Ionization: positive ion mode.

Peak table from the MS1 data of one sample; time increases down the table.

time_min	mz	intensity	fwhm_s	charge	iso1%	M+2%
14.93	578.567	2.4e1	8	-	-	-
14.93	532.492	2.0e1	5	-	-	-
14.93	518.467	2.0e1	11	-	-	-
14.93	483.468	1.0e1	5	-	-	-
14.94	632.619	2.1e1	4	-	-	-
14.94	494.812	1.7e1	3	-	-	-
14.94	579.548	1.5e1	6	-	-	-
14.94	586.523	1.4e1	9	-	-	-
14.95	522.493	3.4e1	6	-	-	-
14.95	624.639	2.1e1	7	-	-	-
14.95	504.461	1.0e1	4	-	-	-
14.96	546.492	2.2e1	4	-	-	-
14.96	647.621	1.5e1	3	-	-	-
14.96	616.564	1.4e1	3	-	-	-
14.96	611.630	1.3e1	7	-	-	-
14.96	185.989	1.1e1	3	-	-	-
14.96	628.608	1.0e1	3	-	-	-
14.96	282.910	9.1e0	7	-	-	-
14.96	147.952	8.7e0	5	-	-	-
14.97	541.202	3.7e1	8	-	-	-
14.97	552.557	3.0e1	4	-	-	-
14.97	676.678	1.5e1	5	-	-	-
14.97	493.450	9.1e0	6	-	-	-
14.98	182.966	4.2e1	6	-	-	-
14.98	286.902	2.6e1	5	-	-	-
14.98	634.628	2.4e1	8	-	-	-
14.98	632.602	2.1e1	6	-	-	-
14.98	256.921	2.1e1	4	-	-	-
14.98	543.202	1.8e1	10	-	-	-
14.98	470.465	1.1e1	6	-	-	-
14.98	636.643	2.6e1	6	-	-	-
14.98	536.512	2.4e1	4	-	-	-
14.98	509.492	1.5e1	4	-	-	-
14.98	313.906	1.3e1	4	-	-	-
14.98	643.474	9.8e0	3	-	-	-
14.98	464.422	9.1e0	4	-	-	-
14.99	506.257	1.8e1	4	-	-	-
14.99	484.481	1.5e1	10	-	-	-
14.99	549.516	1.3e1	2	-	-	-
14.99	540.201	1.2e1	8	-	-	-
15.00	284.912	4.8e1	20	-	-	-
15.00	413.277	2.1e1	10	-	-	-
15.00	520.481	2.1e1	3	-	-	-
15.00	508.273	1.9e1	4	-	-	-
15.00	640.145	1.0e1	7	-	-	-
15.00	131.534	8.1e0	4	-	-	-
15.01	496.478	3.1e1	9	-	-	-
15.01	550.532	2.8e1	15	-	-	-
15.01	114.016	2.4e1	9	-	-	-
15.01	609.614	1.8e1	6	-	-	-
15.01	637.642	1.7e1	5	-	-	-
15.01	625.652	1.3e1	4	-	-	-
15.01	215.129	1.1e1	3	-	-	-
15.01	656.606	1.0e1	3	-	-	-
15.01	495.467	9.1e0	4	-	-	-
15.02	566.570	2.7e1	6	-	-	-
15.02	642.584	1.6e1	4	-	-	-
15.02	690.690	1.5e1	4	-	-	-
15.02	102.128	1.1e1	3	-	-	-
15.03	608.620	3.3e1	8	-	-	-
15.03	691.462	1.1e1	4	-	-	-
15.04	598.457	2.7e1	8	-	-	-
15.04	560.511	2.7e1	6	-	-	-
15.04	650.662	2.5e1	9	-	-	-
15.04	506.463	2.4e1	10	-	-	-
15.04	647.439	1.8e1	5	-	-	-
15.04	185.988	1.7e1	4	-	-	-
15.04	549.519	1.6e1	6	-	-	-
15.04	466.430	1.3e1	3	-	-	-
15.04	273.168	1.3e1	12	-	-	-
15.04	229.141	1.3e1	6	-	-	-
15.04	215.893	1.2e1	7	-	-	-
15.04	102.507	1.1e1	3	-	-	-
15.04	665.689	1.1e1	4	-	-	-
15.04	540.546	2.8e1	5	-	-	-
15.04	576.557	2.6e1	6	-	-	-
15.04	662.655	2.2e1	5	-	-	-
15.04	482.466	2.2e1	12	-	-	-
15.04	678.683	1.8e1	9	-	-	-
15.04	498.509	1.7e1	4	1	41	-
15.04	509.485	1.6e1	6	-	-	-
15.04	542.564	1.5e1	5	-	-	-
15.04	185.993	1.4e1	5	-	-	-
15.04	658.608	1.3e1	14	-	-	-
15.04	270.095	1.1e1	14	-	-	-
15.04	109.517	1.0e1	9	-	-	-
15.05	165.992	4.9e1	9	-	-	-
15.05	117.963	3.3e1	10	-	-	-
15.05	539.196	3.3e1	7	-	-	-
15.05	634.616	3.0e1	5	-	-	-
15.05	646.628	2.8e1	5	-	-	-
15.05	494.806	2.5e1	10	-	-	-
15.05	137.965	1.8e1	11	-	-	-
15.05	570.612	1.4e1	4	-	-	-
15.06	145.955	4.7e1	5	-	-	-
15.06	550.526	3.4e1	5	-	-	-
15.06	616.575	2.2e1	9	1	59	-
15.06	512.519	2.0e1	3	-	-	-
15.06	572.524	1.7e1	7	-	-	-
15.06	715.192	1.3e1	8	-	-	-
